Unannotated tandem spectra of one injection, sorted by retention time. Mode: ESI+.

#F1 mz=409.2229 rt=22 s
mz: 97.0647; 111.9366; 123.0417; 123.0803; 137.0573; 177.0885; 179.0678; 179.1044; 180.7814; 181.0828; 193.0832; 195.0995; 205.0435; 205.0856; 209.0783; 221.1152; 223.0934; 235.1292; 237.1097; 249.1460; 251.1253; 277.1420; 279.1575; 291.1571; 293.1375; 295.1507; 335.1806; 349.1986; 351.1773; 409.2225
I: 4; 4; 33; 5; 8; 12; 39; 13; 3; 8; 12; 18; 9; 5; 7; 9; 12; 5; 85; 4; 11; 7; 6; 11; 6; 7; 4; 8; 23; 100

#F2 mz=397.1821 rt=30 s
mz: 80.9189; 121.0628; 123.0416; 137.0575; 163.0738; 179.0683; 181.0840; 193.0832; 195.0987; 207.0992; 209.0786; 221.1151; 223.0942; 237.1101; 251.0891; 265.1059; 267.1212; 323.1466; 339.1414; 352.0312; 379.3131; 397.1796
I: 6; 11; 80; 22; 10; 14; 6; 40; 11; 20; 98; 8; 6; 59; 9; 7; 32; 18; 7; 6; 43; 100

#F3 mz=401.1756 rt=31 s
mz: 100.1299; 109.0654; 114.8576; 121.0625; 121.1003; 123.0418; 125.0211; 137.0573; 165.0527; 177.0890; 179.0680; 181.0838; 195.0986; 197.0782; 211.0942; 223.0949; 253.1051; 255.1204; 271.1156; 295.1521; 312.2997; 327.1434; 401.1762
I: 6; 6; 7; 9; 7; 100; 8; 62; 8; 9; 17; 10; 9; 41; 26; 8; 15; 7; 30; 7; 8; 9; 20

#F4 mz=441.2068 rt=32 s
mz: 121.0626; 123.0417; 137.0571; 163.0737; 164.0812; 165.0524; 177.0884; 179.0681; 181.0833; 183.0636; 193.0830; 195.0993; 197.0792; 200.2306; 209.0800; 211.0935; 221.1160; 235.0954; 235.1302; 237.1099; 251.1261; 253.1039; 253.1419; 277.1389; 279.1203; 293.1369; 295.1181; 295.1512; 311.1469; 311.1808; 334.2338; 349.9142; 353.1932; 367.1754; 409.2240; 441.2007
I: 12; 100; 33; 6; 4; 8; 8; 22; 25; 5; 24; 16; 22; 4; 6; 6; 6; 5; 12; 46; 32; 15; 6; 6; 6; 5; 5; 13; 36; 6; 4; 6; 5; 10; 4; 51

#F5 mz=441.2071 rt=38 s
mz: 121.0622; 123.0417; 123.0807; 137.0572; 153.0524; 165.0518; 168.9653; 177.0895; 179.0675; 181.0843; 183.0629; 193.0828; 195.0626; 195.0994; 197.0782; 209.0782; 211.0945; 221.1161; 223.0942; 235.1299; 237.1101; 251.1250; 253.1040; 253.1413; 255.1204; 279.1199; 293.1363; 295.1188; 295.1515; 309.1337; 311.1479; 367.1707; 373.4593; 441.2097
I: 13; 100; 6; 29; 4; 8; 4; 11; 17; 26; 4; 19; 5; 8; 16; 11; 10; 5; 6; 9; 43; 26; 19; 8; 5; 10; 7; 4; 7; 4; 24; 7; 4; 33

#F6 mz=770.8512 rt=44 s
mz: 90.9767; 158.9642; 226.9516; 294.9388; 362.9265; 430.9135
I: 38; 53; 100; 4; 19; 10

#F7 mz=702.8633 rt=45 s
mz: 90.9767; 158.9643; 226.9517; 294.9391; 362.9268; 430.9139
I: 38; 51; 100; 6; 22; 6

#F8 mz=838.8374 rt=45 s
mz: 90.9766; 158.9642; 226.9516; 294.9391; 362.9265; 430.9146
I: 26; 39; 100; 5; 22; 18

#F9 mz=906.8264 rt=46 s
mz: 90.9767; 158.9642; 226.9516; 294.9388; 362.9267; 430.9131
I: 28; 39; 100; 4; 27; 21

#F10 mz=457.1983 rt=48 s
mz: 80.9294; 101.9320; 121.0625; 123.0416; 137.0574; 144.8253; 164.0809; 165.0526; 179.0676; 181.0835; 193.0831; 195.0996; 197.0784; 207.0998; 209.0778; 211.0929; 237.1100; 251.1260; 253.1052; 255.1191; 267.1198; 295.1505; 302.8842; 327.1411; 369.1868; 424.4622; 453.9429
I: 6; 5; 23; 100; 80; 6; 9; 17; 13; 17; 16; 13; 24; 6; 11; 7; 16; 12; 16; 8; 12; 8; 6; 20; 7; 7; 6

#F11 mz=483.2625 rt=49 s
mz: 121.0624; 122.0333; 123.0417; 137.0577; 151.0727; 163.0724; 164.0806; 177.0895; 179.0681; 179.1043; 181.0835; 185.1202; 193.0840; 195.0991; 197.0790; 209.0784; 211.0934; 221.1152; 223.0941; 235.1300; 237.1104; 251.1250; 253.1037; 279.1214; 291.3474; 293.1332; 295.1513; 311.1480; 351.1776; 353.1547; 409.2183; 474.9638; 483.2584
I: 19; 7; 100; 28; 8; 8; 6; 15; 21; 9; 32; 7; 16; 23; 8; 9; 10; 10; 10; 16; 52; 13; 7; 8; 6; 8; 39; 10; 10; 7; 8; 6; 65

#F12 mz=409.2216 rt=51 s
mz: 121.0628; 123.0418; 123.0800; 123.1175; 125.0215; 137.0571; 139.9010; 163.0733; 177.0163; 177.0889; 179.0678; 179.1044; 181.0835; 193.0835; 195.0995; 198.1910; 205.0446; 221.1152; 223.0944; 237.1099; 251.1265; 291.1572; 293.1360; 293.1708; 295.1517; 335.1841; 349.1966; 351.1788; 396.1075; 409.2225
I: 4; 32; 6; 4; 4; 10; 4; 7; 4; 18; 36; 11; 9; 8; 18; 4; 9; 7; 17; 71; 7; 10; 8; 4; 7; 11; 7; 21; 4; 100

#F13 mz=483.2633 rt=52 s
mz: 78.9469; 97.0648; 121.0622; 123.0417; 137.0574; 151.0731; 163.0735; 164.0810; 177.0887; 179.0679; 179.1043; 181.0834; 193.0828; 195.0991; 197.0789; 207.0998; 209.0777; 221.1165; 223.0945; 235.1303; 237.1101; 251.1255; 253.1041; 253.1410; 277.1409; 295.1511; 353.1933; 478.9194; 483.2574
I: 5; 9; 21; 100; 23; 9; 8; 8; 9; 26; 8; 24; 17; 20; 11; 7; 7; 10; 12; 23; 57; 15; 9; 8; 11; 52; 7; 8; 72

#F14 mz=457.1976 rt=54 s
mz: 121.0622; 123.0417; 125.0212; 137.0576; 163.0735; 165.0528; 177.0886; 179.0676; 181.0837; 193.0836; 195.0990; 197.0788; 205.1237; 207.0968; 209.0788; 237.1098; 251.1263; 253.1052; 267.1190; 295.1534; 327.1416
I: 29; 100; 12; 75; 8; 13; 7; 21; 10; 11; 17; 25; 6; 6; 7; 9; 6; 18; 13; 8; 13

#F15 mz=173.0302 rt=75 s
mz: 99.0033; 122.0193; 132.0036; 149.9405; 150.0143
I: 10; 57; 19; 5; 100

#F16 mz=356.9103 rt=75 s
mz: 90.9767; 123.0418; 220.9348; 288.9223
I: 100; 3; 79; 33

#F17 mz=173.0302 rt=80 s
mz: 90.9032; 99.0033; 122.0193; 132.0036; 149.9405; 150.0143
I: 3; 10; 56; 19; 8; 100

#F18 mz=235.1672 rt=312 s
mz: 123.0805; 175.1117; 177.0907; 189.0443; 196.0984; 217.1220; 235.1669
I: 5; 6; 8; 6; 4; 7; 100

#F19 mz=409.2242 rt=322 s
mz: 97.0652; 117.8795; 123.0419; 137.0579; 139.9277; 163.0726; 177.0895; 179.0677; 179.1043; 181.0835; 193.0839; 195.0994; 209.0782; 221.1143; 223.0934; 235.1305; 237.1099; 251.1254; 272.0996; 279.1570; 291.1576; 295.1520; 335.1827; 349.2000; 351.1781; 409.2213
I: 5; 6; 37; 10; 4; 8; 6; 22; 9; 12; 12; 15; 9; 12; 9; 7; 66; 6; 5; 8; 12; 10; 9; 12; 14; 100

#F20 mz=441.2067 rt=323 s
mz: 90.9768; 99.0444; 121.0625; 123.0417; 125.0209; 137.0574; 139.0738; 153.0524; 163.0739; 165.0527; 177.0881; 179.0680; 179.1047; 181.0839; 191.0678; 193.0840; 195.0985; 197.0781; 209.0790; 211.0934; 223.0949; 235.1306; 237.1102; 251.1252; 253.1046; 253.1421; 267.1193; 279.1209; 279.1560; 293.1354; 295.1158; 295.1493; 311.1476; 311.1808; 367.1728; 441.2025
I: 6; 4; 12; 100; 7; 35; 7; 6; 5; 9; 13; 17; 7; 16; 5; 24; 8; 23; 9; 10; 6; 10; 40; 28; 16; 7; 5; 6; 6; 8; 5; 6; 27; 6; 11; 37

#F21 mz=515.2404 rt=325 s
mz: 89.9801; 106.8777; 123.0416; 125.0221; 137.0572; 154.9774; 165.0526; 177.0884; 179.0677; 181.0833; 193.0837; 195.0994; 197.0784; 211.0941; 237.1099; 251.1261; 253.1051; 253.1402; 265.1434; 283.1205; 295.1165; 311.1459; 344.9853; 351.8735; 385.1823; 515.2379
I: 5; 5; 100; 6; 36; 5; 11; 6; 17; 27; 8; 12; 23; 10; 21; 10; 10; 6; 6; 6; 5; 11; 7; 6; 10; 25

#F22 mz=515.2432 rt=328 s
mz: 121.0626; 123.0416; 137.0571; 165.0525; 177.0874; 179.0680; 181.0837; 193.0830; 195.0994; 197.0788; 211.0941; 237.1100; 251.1250; 253.1036; 255.1206; 311.1486; 325.1619; 385.1806; 515.2491
I: 9; 100; 47; 10; 7; 10; 14; 6; 8; 29; 9; 41; 12; 8; 5; 10; 17; 13; 15

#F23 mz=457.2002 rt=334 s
mz: 97.0651; 121.0624; 123.0417; 123.0806; 136.0495; 137.0574; 163.0738; 164.0806; 165.0527; 177.0884; 179.0676; 181.0842; 193.0839; 195.0990; 197.0782; 211.0935; 235.1303; 237.1100; 253.1054; 267.1205; 269.1366; 295.1539; 311.1456; 327.1410; 457.2032
I: 5; 36; 100; 5; 3; 99; 5; 9; 14; 6; 16; 7; 17; 5; 24; 6; 4; 7; 9; 8; 4; 3; 5; 8; 10

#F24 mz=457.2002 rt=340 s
mz: 121.0625; 123.0417; 125.0207; 135.0785; 137.0574; 164.0806; 165.0524; 179.0682; 181.0831; 193.0837; 195.0994; 196.0705; 197.0778; 221.1140; 235.1309; 237.1095; 253.1047; 267.1198; 295.1518; 311.1480; 327.1419
I: 30; 97; 3; 4; 100; 12; 13; 18; 8; 14; 5; 5; 19; 4; 3; 9; 11; 13; 4; 3; 11

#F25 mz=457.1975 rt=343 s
mz: 97.0651; 115.0751; 121.0625; 121.1017; 122.0335; 123.0416; 123.0811; 125.0213; 137.0574; 139.0730; 163.0737; 164.0807; 165.0521; 177.0888; 179.0679; 181.0833; 193.0831; 195.0992; 197.0788; 209.0789; 221.1156; 223.0931; 237.1099; 251.1259; 253.1037; 253.1419; 262.1260; 267.1198; 269.1353; 327.1419; 414.3839; 457.1970
I: 4; 4; 24; 4; 3; 100; 6; 7; 76; 4; 4; 11; 11; 4; 12; 9; 14; 11; 23; 4; 5; 5; 10; 5; 8; 6; 3; 12; 5; 10; 3; 6

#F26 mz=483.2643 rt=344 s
mz: 99.0436; 121.0628; 123.0417; 123.0808; 135.0783; 137.0575; 150.8974; 151.0734; 153.0518; 163.0733; 164.0808; 165.0522; 177.0886; 179.0678; 179.1046; 181.0835; 191.1053; 193.0832; 193.1202; 195.0990; 197.0787; 209.0783; 221.1148; 223.0941; 235.1305; 237.1099; 249.1096; 251.1254; 253.1049; 253.1413; 279.1211; 279.1556; 295.1522; 311.1472; 409.2183; 483.2601
I: 6; 25; 100; 8; 7; 39; 5; 5; 6; 8; 12; 9; 17; 14; 12; 16; 5; 15; 9; 17; 9; 8; 19; 11; 16; 42; 6; 14; 8; 7; 7; 6; 30; 10; 5; 50

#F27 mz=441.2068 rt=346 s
mz: 80.0233; 121.0626; 123.0417; 123.0804; 137.0575; 139.0734; 151.0743; 153.0531; 163.0728; 164.0807; 165.0526; 177.0884; 179.0681; 181.0829; 193.0838; 195.0989; 197.0792; 211.0945; 221.1144; 223.0943; 235.1309; 237.1097; 239.0884; 251.1259; 253.1051; 253.1407; 267.1211; 274.2729; 279.1197; 293.1372; 311.1466; 367.1738
I: 4; 21; 100; 12; 38; 4; 3; 4; 7; 7; 6; 9; 19; 21; 19; 10; 18; 6; 6; 4; 11; 39; 5; 25; 14; 6; 6; 4; 9; 4; 32; 8

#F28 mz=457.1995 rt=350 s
mz: 93.0703; 109.1015; 115.0756; 121.0626; 123.0417; 137.0574; 164.0809; 165.0524; 179.0681; 181.0832; 181.0984; 184.8886; 193.0840; 195.0989; 197.0778; 211.0943; 225.1102; 237.1095; 250.8955; 251.1271; 253.1043; 253.1416; 267.1201; 267.1555; 295.1524; 327.1422; 374.3243; 457.1965
I: 5; 5; 5; 33; 100; 80; 13; 11; 17; 19; 5; 7; 15; 12; 24; 6; 5; 13; 5; 6; 7; 8; 14; 6; 8; 13; 5; 14

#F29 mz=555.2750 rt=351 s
mz: 106.0741; 121.0622; 123.0418; 123.0801; 134.1139; 137.0576; 163.0733; 175.0737; 177.0885; 179.0680; 181.0835; 193.0830; 195.0992; 197.0782; 223.0947; 235.1313; 237.1093; 249.9871; 251.1253; 267.1183; 293.1353; 295.1522; 309.1668; 351.1798; 425.2154; 555.2755
I: 6; 16; 100; 15; 7; 37; 8; 6; 14; 26; 22; 15; 13; 8; 12; 12; 30; 7; 11; 9; 10; 9; 8; 8; 12; 20

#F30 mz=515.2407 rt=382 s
mz: 79.8726; 97.0648; 113.1097; 121.0625; 123.0416; 137.0573; 163.0732; 177.0891; 179.0672; 179.1049; 181.0835; 193.0833; 195.0998; 197.0785; 209.0777; 211.0913; 223.0941; 237.1097; 251.1266; 253.1054; 269.1364; 293.1368; 295.1146; 309.0164; 309.1665; 311.1454; 325.1607; 342.1493; 385.1824; 408.3229; 515.2345
I: 6; 10; 8; 14; 100; 62; 8; 9; 16; 8; 24; 14; 17; 32; 10; 7; 12; 36; 9; 14; 12; 7; 10; 9; 9; 12; 17; 8; 15; 7; 34

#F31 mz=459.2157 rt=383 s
mz: 97.0647; 99.0444; 109.1011; 123.0416; 137.0573; 162.0966; 163.0740; 165.0522; 179.0683; 181.0831; 193.0833; 195.0997; 197.0786; 211.0942; 224.8390; 235.1317; 237.1098; 239.0888; 251.1254; 255.1205; 269.1347; 271.1147; 311.1474; 329.1577; 353.1910; 385.1817; 459.2126
I: 7; 4; 5; 100; 30; 4; 4; 7; 14; 19; 14; 4; 30; 12; 4; 4; 29; 5; 17; 10; 10; 13; 13; 6; 4; 9; 32

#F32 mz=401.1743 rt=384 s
mz: 89.0598; 97.0652; 99.0441; 109.0651; 113.0596; 123.0417; 125.0210; 137.0346; 137.0572; 139.0374; 155.0681; 165.0527; 179.0675; 181.0836; 183.0621; 193.0840; 195.0994; 197.0781; 211.0938; 213.1107; 237.1103; 253.1039; 253.1417; 255.1209; 271.1158; 312.2968; 327.1417; 399.2805; 401.1695
I: 4; 3; 5; 4; 6; 100; 7; 4; 51; 5; 6; 11; 18; 14; 4; 8; 9; 37; 24; 5; 12; 12; 5; 5; 20; 5; 8; 4; 20

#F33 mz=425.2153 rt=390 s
mz: 97.0649; 99.0434; 121.0623; 123.0416; 123.0809; 137.0574; 151.0724; 153.0517; 163.0726; 165.0521; 177.0888; 179.0682; 179.1042; 181.0834; 193.0833; 195.0995; 197.0777; 209.0781; 221.1141; 223.0931; 235.1294; 237.1098; 239.0882; 249.1087; 251.1245; 253.1036; 253.1406; 277.1398; 293.1358; 295.1182; 295.1519; 307.1490; 311.1422; 351.1783; 357.1462; 425.2117
I: 5; 5; 6; 82; 4; 31; 10; 5; 7; 4; 17; 33; 8; 31; 28; 28; 7; 13; 6; 10; 10; 100; 5; 4; 8; 10; 10; 8; 5; 5; 32; 9; 6; 17; 8; 92

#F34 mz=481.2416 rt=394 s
mz: 97.0645; 109.1012; 121.0631; 123.0417; 137.0576; 163.0731; 177.0891; 179.0685; 181.0836; 193.0829; 195.0992; 207.0995; 209.0784; 221.0791; 221.1152; 235.1317; 237.1096; 249.1087; 251.1257; 261.1446; 281.1373; 293.1347; 295.1517; 309.1322; 309.1690; 311.1475; 351.1792; 362.4230; 407.2084; 477.1826
I: 11; 10; 14; 100; 42; 19; 18; 37; 26; 26; 15; 20; 34; 10; 29; 17; 71; 12; 22; 16; 14; 26; 14; 24; 13; 13; 33; 11; 12; 11

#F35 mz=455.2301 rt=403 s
mz: 121.0625; 123.0416; 137.0574; 139.0735; 151.0734; 177.0891; 179.0679; 179.1038; 181.0833; 193.0839; 195.0990; 197.0784; 207.1009; 209.0784; 211.0938; 223.0938; 235.0927; 235.1304; 237.1092; 251.0892; 251.1251; 267.1205; 282.8704; 283.1152; 293.1337; 295.1509; 297.1295; 307.1516; 309.1681; 311.1484; 325.1618; 365.1557; 367.1701; 381.1917; 423.1994; 455.2245
I: 16; 100; 27; 8; 20; 13; 21; 13; 26; 41; 19; 12; 10; 67; 21; 15; 9; 19; 55; 17; 27; 59; 7; 12; 9; 43; 8; 13; 8; 8; 23; 7; 11; 15; 8; 99

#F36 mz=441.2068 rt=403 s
mz: 109.1017; 121.0623; 123.0417; 123.0804; 125.0209; 137.0575; 138.0648; 153.0519; 163.0731; 165.0518; 177.0889; 179.0681; 181.0836; 193.0833; 195.0989; 197.0781; 209.0783; 211.0947; 223.0945; 235.0946; 235.1309; 237.1101; 239.0890; 251.1255; 253.1041; 253.1406; 279.1207; 293.1359; 295.1519; 309.1318; 311.1457; 325.1632; 353.1928; 367.1723; 406.3777; 441.2006
I: 5; 19; 100; 6; 4; 30; 4; 5; 7; 7; 7; 17; 12; 22; 12; 15; 9; 6; 7; 5; 10; 43; 5; 28; 16; 7; 7; 5; 8; 4; 27; 4; 5; 8; 5; 33

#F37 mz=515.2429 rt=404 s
mz: 121.0626; 123.0417; 137.0573; 139.0733; 165.0517; 175.0343; 177.0885; 179.0679; 181.0834; 193.0831; 195.0990; 197.0785; 211.0940; 223.0939; 223.1855; 237.1095; 251.1258; 253.1055; 253.1412; 270.0591; 293.1360; 295.1525; 311.1478; 325.1621; 353.1522; 385.1812; 515.2490
I: 10; 100; 43; 6; 7; 11; 6; 20; 18; 15; 21; 19; 10; 8; 6; 39; 17; 8; 7; 6; 10; 9; 11; 12; 7; 12; 21

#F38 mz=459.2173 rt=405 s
mz: 80.0240; 95.0855; 121.0629; 123.0417; 125.0207; 136.1309; 137.0574; 138.0654; 149.0568; 165.0528; 169.0853; 173.1458; 177.0886; 179.0677; 181.0839; 193.0842; 195.0993; 197.0783; 211.0941; 223.0949; 224.9780; 237.1100; 245.9742; 251.1256; 253.1054; 255.1201; 269.1338; 271.1144; 295.1513; 311.1474; 385.1838; 459.2161
I: 4; 5; 4; 100; 5; 4; 36; 5; 6; 11; 6; 4; 10; 15; 17; 12; 12; 41; 13; 4; 4; 36; 4; 16; 10; 12; 6; 12; 7; 15; 11; 42

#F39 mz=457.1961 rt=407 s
mz: 113.0600; 121.0624; 123.0416; 123.0805; 125.0209; 137.0574; 139.0732; 151.0735; 164.0808; 165.0523; 179.0681; 181.0465; 181.0834; 184.8895; 193.0839; 195.0990; 197.0786; 209.0784; 211.0945; 223.0943; 235.1306; 237.1108; 251.0891; 251.1235; 252.8775; 253.1040; 267.1208; 267.1568; 269.1357; 271.1131; 295.1526; 309.1658; 311.1470; 327.1418; 369.1902; 440.8134
I: 4; 18; 100; 7; 7; 64; 6; 5; 4; 12; 17; 4; 15; 8; 19; 15; 31; 10; 9; 10; 8; 20; 6; 10; 5; 13; 14; 4; 5; 4; 10; 4; 6; 10; 5; 5

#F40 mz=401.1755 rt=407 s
mz: 83.0107; 97.0647; 109.1019; 111.0809; 121.0626; 121.1011; 123.0417; 123.0804; 125.0206; 137.0574; 139.0734; 151.0734; 155.0680; 157.0851; 165.0522; 179.0680; 181.0464; 181.0836; 183.0626; 193.0838; 195.0992; 197.0784; 211.0941; 237.1103; 251.1259; 253.1046; 253.1407; 271.1147; 289.3130; 295.1527; 312.2987; 327.1404; 337.1230; 360.4032; 401.1708
I: 5; 7; 4; 4; 9; 4; 100; 4; 5; 57; 6; 6; 4; 3; 9; 23; 4; 15; 3; 7; 10; 36; 18; 11; 5; 12; 6; 25; 4; 4; 8; 12; 4; 4; 28

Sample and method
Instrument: Q Exactive
Sample: run type: blank
Study: Coral Organelles
MassIVE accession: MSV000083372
